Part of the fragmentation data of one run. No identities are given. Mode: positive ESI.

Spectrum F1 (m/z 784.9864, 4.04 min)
mz,intensity
133.092,100
89.064,52
177.120,45
525.313,24
481.284,22
393.227,19
437.256,18
569.340,18
349.201,14
87.048,12

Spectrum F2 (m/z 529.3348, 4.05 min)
mz,intensity
133.092,100
89.064,84
481.284,81
525.313,67
437.255,64
393.226,44
349.199,43
180.110,40
305.171,36
177.120,36

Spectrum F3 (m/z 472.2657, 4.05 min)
mz,intensity
180.110,100
347.176,20
181.113,13
303.184,13
168.073,8
348.179,5
124.081,5
168.109,3
304.188,3
261.122,2

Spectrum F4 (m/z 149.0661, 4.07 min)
mz,intensity
105.040,100
77.043,27
95.054,22
149.066,15
106.045,5
91.057,5
97.010,4

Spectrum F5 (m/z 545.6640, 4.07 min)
mz,intensity
133.092,100
481.285,92
89.063,91
525.313,73
437.256,72
337.121,55
393.227,52
177.120,43
349.199,43
180.110,38

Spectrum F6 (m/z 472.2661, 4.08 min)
mz,intensity
180.110,100
347.176,17
181.113,14
303.185,12
168.073,8
124.082,5
348.179,4
168.110,3
304.188,3
469.308,2

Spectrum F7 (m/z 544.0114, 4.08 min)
mz,intensity
133.092,100
89.063,90
481.284,68
525.312,66
437.256,51
180.110,49
177.120,43
393.228,40
337.120,39
349.198,35

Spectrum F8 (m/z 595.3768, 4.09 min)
mz,intensity
470.287,100
595.377,80
345.197,52
471.290,31
344.188,13
346.200,11
343.181,6
593.361,6
472.293,4
166.094,3

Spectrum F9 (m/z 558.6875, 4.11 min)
mz,intensity
133.092,100
89.064,73
481.284,53
525.312,47
437.255,47
177.120,36
393.228,34
349.198,28
305.170,20
87.048,20

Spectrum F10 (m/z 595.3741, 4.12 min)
mz,intensity
470.285,100
595.374,73
345.195,52
471.288,31
346.198,12
344.187,4
472.291,4
166.093,3
126.096,3
180.109,2

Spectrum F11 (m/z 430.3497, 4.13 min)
mz,intensity
430.350,100
128.076,21
161.139,5
273.234,4
255.222,3
180.109,2
100.078,2
140.112,2
156.109,2
147.121,2

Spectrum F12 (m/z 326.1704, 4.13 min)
mz,intensity
269.092,100
251.080,49
146.042,32
324.198,18
223.084,18
107.053,16
311.104,16
83.089,15
145.033,13
225.104,13

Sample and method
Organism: Homo sapiens
Mass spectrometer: impact
This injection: method: C18 RP-UHPLC, positive mode, Bruker Maxis Impact; material: Urine
Study: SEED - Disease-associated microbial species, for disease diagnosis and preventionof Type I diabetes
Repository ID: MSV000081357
